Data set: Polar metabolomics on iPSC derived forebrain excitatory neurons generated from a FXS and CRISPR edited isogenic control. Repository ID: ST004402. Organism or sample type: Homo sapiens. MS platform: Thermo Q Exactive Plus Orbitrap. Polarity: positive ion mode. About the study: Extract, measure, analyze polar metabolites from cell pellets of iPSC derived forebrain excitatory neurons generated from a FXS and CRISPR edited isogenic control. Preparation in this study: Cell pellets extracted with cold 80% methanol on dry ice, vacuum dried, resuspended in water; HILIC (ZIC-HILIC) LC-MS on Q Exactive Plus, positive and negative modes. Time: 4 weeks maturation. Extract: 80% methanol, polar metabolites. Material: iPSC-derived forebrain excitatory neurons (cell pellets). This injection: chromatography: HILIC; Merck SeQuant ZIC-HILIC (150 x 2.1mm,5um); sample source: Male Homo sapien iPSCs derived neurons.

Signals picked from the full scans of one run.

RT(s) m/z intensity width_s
152 104.107 1.7e7 17
152 168.069 1.4e6 45
154 195.123 2.5e6 16
154 217.105 5.2e5 17
158 90.092 9.2e5 23
158 95.061 5.7e5 32
159 400.101 1.5e7 45
159 114.092 8.5e6 12
161 116.071 7.9e5 49
161 422.083 5.7e5 49
162 104.107 1.4e7 14
162 73.077 9.3e5 26
162 181.026 7.3e5 13
167 136.062 2.5e6 150
168 338.146 2.2e6 26
170 332.331 7.5e5 33
174 151.096 1.0e6 17
174 73.077 9.6e5 17
174 97.076 7.0e5 32
175 143.082 8.0e5 14
181 206.139 1.5e6 19
183 224.114 1.2e7 17
183 154.072 1.5e6 17
184 105.111 5.7e5 7
187 123.055 7.4e5 30
193 202.180 1.5e6 23
194 83.061 5.4e5 111
196 104.107 1.2e7 9
196 116.071 7.8e5 58
197 123.055 1.2e7 13
197 86.097 6.7e6 19
197 74.097 4.1e6 29
197 97.076 7.7e5 29
198 112.087 7.9e5 61
198 95.061 6.0e5 35
200 167.093 6.3e5 7
204 73.077 1.1e6 25
204 167.093 8.1e5 12
204 216.123 6.6e5 29
213 73.077 9.9e5 6
216 246.170 4.5e6 26
217 178.123 2.4e7 61
217 90.092 9.4e5 25
217 105.111 7.9e5 9
217 120.102 5.9e5 88
223 73.077 8.1e5 10
223 90.092 8.0e5 10
225 86.097 5.2e6 19
226 121.040 7.1e5 20
229 74.097 4.4e6 23
232 170.081 2.0e7 17
232 152.071 3.3e6 16
233 134.060 6.0e5 10
235 95.061 5.9e5 19
235 105.111 5.4e5 10
236 226.119 1.6e6 29
236 102.092 8.4e5 148
236 157.170 5.5e5 35
239 150.055 8.2e5 17
239 168.066 6.5e5 17
245 150.113 1.5e6 22
245 128.954 6.2e5 84
245 95.061 6.1e5 19
246 74.097 4.5e6 20
246 73.077 1.2e6 42
246 130.159 9.2e5 17
246 116.071 9.1e5 6
246 72.081 5.3e5 62
248 232.154 1.6e7 25
248 98.072 1.2e6 116
249 144.102 7.1e5 38
254 130.159 9.1e5 20
258 119.090 6.8e5 123
269 104.107 1.2e7 51
269 73.077 1.5e6 14
269 98.072 1.4e6 33
269 90.092 1.2e6 43
269 97.076 1.0e6 58
269 112.087 9.0e5 120
269 124.087 5.4e5 124
274 200.092 2.5e7 20
274 116.071 2.5e6 25
274 95.061 5.8e5 9
275 74.097 5.0e6 38
275 202.107 1.7e6 29
275 114.066 5.7e5 6
277 220.118 2.5e7 20
277 242.100 2.7e6 25
280 95.061 5.7e5 7
280 245.095 5.7e5 25
281 73.077 1.1e6 27
281 90.092 1.1e6 13
281 130.159 9.0e5 14
282 97.076 8.3e5 13
284 212.102 6.0e5 23
288 130.159 9.4e5 65
288 95.061 6.3e5 27
288 72.081 5.8e5 37
290 114.066 1.3e7 14
290 88.076 2.7e6 30
290 103.055 1.8e6 6
290 156.042 5.1e5 106
291 86.061 5.7e5 10
293 218.139 6.1e6 19
293 118.065 3.0e6 6
294 194.085 1.2e6 27
294 104.071 9.3e5 155
294 104.058 7.1e5 6
295 131.049 1.7e6 7
297 166.092 1.3e6 11
297 120.085 1.2e6 11
297 121.078 5.4e5 7
298 144.081 3.4e6 14
298 190.086 1.6e6 14
298 91.055 1.3e6 14
300 166.086 1.9e8 14
300 120.081 1.8e8 14
300 103.055 1.3e7 14
300 118.065 5.3e6 11
300 149.060 2.4e6 14
300 107.049 1.5e6 14
300 167.083 8.0e5 13
300 188.068 5.9e5 11
301 121.084 1.6e7 19
301 210.050 1.3e6 23
304 88.076 4.1e6 29
304 171.113 3.8e6 199
304 470.143 8.8e5 7
304 232.154 5.4e5 6
307 104.107 7.7e6 38
307 250.051 1.7e6 35
308 234.077 4.5e6 35
308 112.051 1.5e6 6
308 208.064 1.0e6 17
310 136.062 1.8e6 25
310 168.069 1.8e6 33
310 144.066 6.5e5 20
313 104.071 1.0e6 16
316 137.046 2.0e6 17
316 73.077 8.2e5 6
317 112.051 3.1e6 13
317 116.071 1.0e6 12
317 95.061 7.1e5 9
318 72.081 5.5e6 15
318 117.139 5.4e6 13
318 159.028 5.3e5 16
320 120.102 6.2e5 22
321 73.077 7.1e5 6
323 95.061 6.5e5 7
327 174.076 5.6e5 14
329 88.076 2.7e6 12
330 124.087 8.0e5 17
330 73.077 7.4e5 17
330 112.087 7.3e5 17
332 74.097 4.7e6 50
336 93.045 7.0e5 9
337 152.082 4.0e6 17
337 180.077 3.9e6 17
337 95.061 9.2e5 24
337 220.069 5.8e5 11
339 198.087 2.6e8 17
339 110.072 1.8e7 17
339 156.077 6.0e6 14
339 83.061 1.3e6 19
339 450.193 1.2e6 26
340 436.186 5.6e6 14
340 199.084 2.3e6 17
341 86.097 4.0e7 7
341 204.123 2.0e7 17
341 104.107 6.8e6 16
341 715.303 1.9e6 17
341 284.163 8.8e5 16
341 198.075 7.6e5 13
343 477.204 5.2e7 17
343 239.116 3.5e6 17
343 239.118 3.5e6 18
343 240.104 3.2e6 18
343 239.090 1.7e6 16
343 239.126 1.1e6 17
343 533.124 7.0e5 26
343 739.282 5.4e5 14
346 132.096 7.9e5 7
346 106.087 6.1e5 16
347 239.106 5.2e8 18
347 86.097 8.9e7 7
347 370.200 8.2e6 16
349 80.050 5.2e5 16
350 132.102 1.4e8 16
350 86.097 1.0e8 7
350 150.058 2.4e6 6
353 975.383 6.2e5 23
353 173.128 5.2e5 18
354 737.285 2.6e6 27
356 86.097 7.0e7 9
357 150.058 8.1e6 14
357 499.187 4.8e6 30
357 130.159 1.7e6 10
357 147.113 1.1e6 11
357 116.071 1.0e6 34
357 104.053 9.4e5 14
357 118.065 6.4e5 9
359 261.088 9.7e6 27
359 133.032 3.3e6 14
359 443.195 3.2e6 10
359 277.062 2.4e6 31
359 127.087 8.0e5 66
359 248.149 6.8e5 14
359 144.102 5.2e5 39
360 283.070 6.2e5 14
361 188.071 3.0e7 14
361 205.097 1.7e7 14
361 146.060 1.4e6 16
361 116.071 1.0e6 22
361 159.092 8.2e5 17
361 144.081 6.5e5 16
361 132.081 6.3e5 13
361 472.176 5.8e5 12
363 136.062 2.0e6 10
363 130.159 1.7e6 26
363 168.069 1.5e6 9
363 147.113 1.0e6 22
364 131.118 2.1e6 17
367 74.097 4.1e6 13
367 418.112 3.6e6 22
367 98.072 6.6e5 52
370 139.050 1.5e6 16
372 74.097 4.1e6 4
374 88.076 2.9e6 70
374 73.077 6.3e5 33
374 115.087 5.9e5 49
374 107.061 5.5e5 25
376 74.097 4.8e6 7
377 206.104 1.1e7 26
377 104.107 6.8e6 12
377 136.062 3.4e6 29
377 113.108 6.2e5 51
379 276.196 9.5e5 61
380 74.097 4.2e6 6
383 128.954 6.9e5 19
386 104.107 5.1e6 10
386 74.097 4.2e6 16
386 72.081 3.9e6 6
388 118.086 3.7e7 29
388 131.118 1.4e6 20
388 127.050 1.3e6 6
388 104.071 1.2e6 19
392 72.081 3.0e7 6
392 86.097 2.6e6 14
392 104.071 1.2e6 16
393 168.069 1.8e6 22
393 81.045 6.7e5 14
395 127.050 2.0e6 13
395 174.076 9.9e5 17
395 118.082 7.6e5 7
398 118.086 1.2e8 14
398 72.081 5.6e7 4
398 159.113 6.3e5 14
399 73.085 3.0e6 13
399 70.066 1.1e6 4
399 162.050 6.0e5 16
400 72.081 5.7e7 7
403 70.066 1.1e7 4
406 116.071 4.1e8 7
409 86.097 2.0e6 16
409 90.092 1.5e6 61
409 283.132 8.2e5 9
409 140.068 7.6e5 27
411 116.067 4.6e6 7
412 116.066 4.8e6 16
412 116.058 1.2e6 11
412 116.111 1.0e6 10
412 116.062 9.2e5 11
413 116.074 3.9e6 20
413 116.078 1.4e6 17
413 384.144 1.3e6 11
413 310.107 8.8e5 13
415 70.066 5.1e7 11
415 160.034 1.8e6 16
415 138.053 1.4e6 16
416 116.071 6.9e8 14
416 117.074 4.2e7 17
416 368.166 1.7e6 13
418 70.066 4.9e7 13
418 234.077 4.6e6 71
419 157.097 1.2e6 22
419 116.058 1.2e6 6
419 116.082 1.0e6 19
419 116.031 7.8e5 9
421 250.051 2.1e6 36
421 118.123 2.1e6 9
421 156.042 7.3e5 43
421 123.044 5.2e5 17
422 182.081 3.8e6 17
423 136.076 1.4e6 17
425 240.095 1.7e6 17
425 168.069 1.5e6 10
425 117.068 1.2e6 7
425 165.055 1.1e6 19
426 118.123 2.6e6 12
428 74.097 4.3e6 34
428 218.113 2.8e6 16
429 104.071 1.3e6 9
429 87.045 7.1e5 6
431 72.081 1.4e6 14
432 122.081 6.5e6 13
434 104.071 1.3e6 27
435 88.076 2.7e6 84
436 123.040 5.9e5 20
436 95.061 5.6e5 20
438 162.112 6.1e7 13
438 87.045 1.8e6 16
438 128.954 7.1e5 13
439 146.118 1.8e7 17
439 86.097 1.8e6 39
441 132.102 1.1e6 16
444 74.097 4.4e6 23
444 100.112 5.8e5 39
445 198.089 1.7e6 14
447 188.035 1.3e6 13
447 210.017 5.8e5 12
448 166.053 9.9e6 13
448 149.027 1.6e6 13
448 136.062 1.4e6 14
448 88.113 5.7e5 17
451 171.149 2.3e6 147
452 255.101 1.3e6 13
454 168.069 7.0e5 9
455 95.061 5.5e6 12
455 120.056 5.4e5 7
457 168.077 1.1e8 12
457 169.074 1.1e6 12
457 124.087 1.1e6 12
458 122.071 5.3e5 14
460 294.118 1.4e6 12
460 132.102 1.0e6 14
460 120.056 7.3e5 15
461 282.118 8.1e5 13
462 264.108 5.6e5 13
467 711.069 5.9e5 15
467 499.057 5.5e5 13
468 713.066 7.7e5 13
468 338.050 7.0e5 13
468 446.053 6.4e5 12
468 340.047 5.7e5 13
471 102.055 3.3e6 4
471 74.061 3.2e6 4
471 121.069 5.4e5 4
473 239.139 6.1e5 55
474 74.061 1.7e7 9
474 205.068 1.7e6 7
474 132.102 9.4e5 17
474 132.066 5.3e5 4
476 164.029 1.2e6 23
477 212.095 3.8e7 19
477 90.092 7.2e5 9
478 74.097 4.0e6 19
478 171.113 2.7e6 66
478 256.093 1.4e6 12
480 120.066 1.0e8 14
480 74.061 2.5e7 13
480 102.055 2.5e7 13
480 234.077 5.2e6 56
480 121.069 4.7e6 14
480 133.080 1.0e6 4
480 146.081 7.3e5 13
481 90.055 1.1e6 4
481 114.066 6.0e5 7
483 75.064 8.1e5 14
483 120.062 6.5e5 14
483 120.062 5.6e5 6
486 74.097 4.7e6 9
486 343.164 6.9e5 20
486 194.085 6.8e5 17
487 258.110 4.6e7 13
487 132.066 2.5e7 9
487 86.061 2.8e6 9
487 114.055 5.2e5 17
488 116.071 3.0e6 57
490 86.061 2.6e6 9
491 132.077 3.3e8 14
491 133.080 1.5e7 14
491 90.055 1.2e7 9
491 280.092 9.8e6 13
491 133.074 3.8e6 14
491 296.066 6.3e5 14
493 147.076 1.7e6 4
494 132.081 1.7e6 14
494 110.072 1.7e6 10
494 132.070 7.0e5 13
494 154.059 5.8e5 16
496 114.066 7.1e6 22
496 90.092 8.9e5 86
496 136.048 8.8e5 16
497 129.066 3.0e6 10
499 104.107 1.4e7 32
499 84.045 7.8e6 4
499 74.097 4.3e6 9
499 169.058 4.0e6 4
499 101.071 1.1e6 6
499 131.118 1.0e6 12
